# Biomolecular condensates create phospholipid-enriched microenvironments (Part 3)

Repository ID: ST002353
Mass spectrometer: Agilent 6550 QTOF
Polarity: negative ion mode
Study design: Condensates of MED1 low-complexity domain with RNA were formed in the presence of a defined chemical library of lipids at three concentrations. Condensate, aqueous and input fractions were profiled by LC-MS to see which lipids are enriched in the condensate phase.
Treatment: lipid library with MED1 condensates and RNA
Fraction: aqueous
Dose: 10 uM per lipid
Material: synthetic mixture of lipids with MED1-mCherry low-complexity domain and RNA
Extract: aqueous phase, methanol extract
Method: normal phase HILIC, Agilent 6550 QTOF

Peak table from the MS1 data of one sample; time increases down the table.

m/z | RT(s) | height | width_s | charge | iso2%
355.192 | 72 | 1.4e4 | 16 | - | -
282.040 | 72 | 1.4e4 | 7 | - | -
225.080 | 72 | 1.1e4 | 7 | - | -
389.043 | 72 | 1.1e4 | 6 | - | -
340.044 | 72 | 1.0e4 | 5 | - | -
283.047 | 72 | 9.9e3 | 7 | - | -
592.239 | 72 | 9.8e3 | 5 | - | -
635.052 | 72 | 9.8e3 | 5 | - | -
608.032 | 72 | 9.0e3 | 4 | - | -
508.047 | 72 | 8.8e3 | 4 | - | -
578.206 | 72 | 7.5e3 | 4 | - | -
418.074 | 73 | 3.0e4 | 14 | - | -
1035.994 | 73 | 2.9e4 | 34 | - | -
351.185 | 73 | 2.6e4 | 6 | - | -
327.033 | 73 | 2.4e4 | 10 | - | -
236.142 | 73 | 2.1e4 | 8 | - | -
206.013 | 73 | 1.5e4 | 33 | - | -
328.028 | 73 | 1.1e4 | 7 | - | -
251.058 | 73 | 1.0e4 | 7 | - | -
165.020 | 73 | 9.3e3 | 5 | - | -
485.138 | 74 | 3.2e4 | 15 | - | -
499.147 | 74 | 3.0e4 | 16 | - | -
295.136 | 74 | 2.5e4 | 15 | - | -
226.980 | 74 | 2.1e4 | 13 | - | -
314.052 | 74 | 1.8e4 | 16 | - | -
237.079 | 74 | 1.6e4 | 19 | - | -
621.120 | 74 | 1.6e4 | 12 | - | -
423.153 | 74 | 1.1e4 | 5 | - | -
330.031 | 74 | 9.3e3 | 4 | - | -
565.177 | 74 | 8.9e3 | 4 | - | -
197.012 | 74 | 8.3e3 | 5 | - | -
272.010 | 75 | 1.6e4 | 28 | - | -
797.513 | 75 | 1.2e4 | 5 | - | -
410.161 | 75 | 8.0e3 | 4 | - | -
695.412 | 75 | 7.7e3 | 5 | - | -
724.038 | 77 | 3.0e4 | 8 | - | -
704.089 | 77 | 2.9e4 | 6 | - | -
738.051 | 77 | 2.6e4 | 8 | - | -
1012.178 | 77 | 2.3e4 | 6 | - | -
737.328 | 77 | 2.3e4 | 7 | - | -
636.276 | 77 | 2.2e4 | 6 | - | -
752.065 | 77 | 2.0e4 | 7 | - | -
736.054 | 77 | 2.0e4 | 8 | - | -
1026.196 | 77 | 2.0e4 | 6 | - | -
718.104 | 77 | 2.0e4 | 7 | - | -
754.059 | 77 | 1.8e4 | 8 | - | -
684.146 | 77 | 1.7e4 | 4 | - | -
750.065 | 77 | 1.6e4 | 5 | - | -
766.078 | 77 | 1.5e4 | 4 | - | -
720.103 | 77 | 1.5e4 | 4 | - | -
682.149 | 77 | 1.5e4 | 4 | - | -
774.019 | 77 | 1.4e4 | 6 | - | -
786.031 | 77 | 1.4e4 | 7 | - | -
730.125 | 77 | 1.4e4 | 4 | - | -
664.307 | 77 | 1.4e4 | 4 | - | -
732.122 | 77 | 1.3e4 | 5 | - | -
308.186 | 77 | 1.3e4 | 14 | - | -
1040.211 | 77 | 1.3e4 | 4 | - | -
770.024 | 77 | 1.2e4 | 4 | - | -
800.044 | 77 | 1.2e4 | 7 | - | -
393.195 | 77 | 1.1e4 | 7 | - | -
814.057 | 77 | 1.1e4 | 5 | - | -
421.015 | 77 | 1.1e4 | 17 | - | -
798.047 | 77 | 1.0e4 | 4 | - | -
765.366 | 77 | 1.0e4 | 9 | - | -
737.048 | 77 | 9.7e3 | 4 | - | -
816.053 | 77 | 9.4e3 | 4 | - | -
776.022 | 77 | 8.5e3 | 4 | - | -
984.149 | 78 | 3.8e4 | 7 | 1 | -
690.074 | 78 | 3.7e4 | 7 | - | -
642.098 | 78 | 3.6e4 | 7 | 1 | 55
640.101 | 78 | 3.6e4 | 8 | - | -
674.061 | 78 | 3.4e4 | 7 | - | -
688.077 | 78 | 3.2e4 | 6 | - | -
678.055 | 78 | 3.0e4 | 7 | - | -
962.326 | 78 | 3.0e4 | 8 | 1 | -
654.118 | 78 | 3.0e4 | 6 | - | -
998.164 | 78 | 2.8e4 | 6 | - | -
710.025 | 78 | 2.8e4 | 8 | 1 | 90
656.115 | 78 | 2.7e4 | 8 | - | -
702.091 | 78 | 2.6e4 | 6 | - | -
592.126 | 78 | 2.5e4 | 6 | - | -
696.014 | 78 | 2.5e4 | 8 | - | -
692.067 | 78 | 2.4e4 | 5 | - | -
722.042 | 78 | 2.4e4 | 8 | 1 | -
726.033 | 78 | 2.3e4 | 8 | - | -
668.134 | 78 | 2.3e4 | 6 | - | -
606.142 | 78 | 2.2e4 | 7 | - | -
708.029 | 78 | 2.2e4 | 9 | 1 | -
740.048 | 78 | 2.1e4 | 7 | 1 | 65
706.088 | 78 | 2.1e4 | 7 | - | -
670.131 | 78 | 2.1e4 | 7 | - | -
608.245 | 78 | 2.1e4 | 5 | - | -
698.009 | 78 | 1.9e4 | 6 | - | -
608.139 | 78 | 1.8e4 | 6 | - | -
658.111 | 78 | 1.8e4 | 5 | - | -
620.157 | 78 | 1.7e4 | 5 | - | -
680.049 | 78 | 1.7e4 | 6 | - | -
672.059 | 78 | 1.7e4 | 6 | - | -
638.104 | 78 | 1.7e4 | 6 | - | -
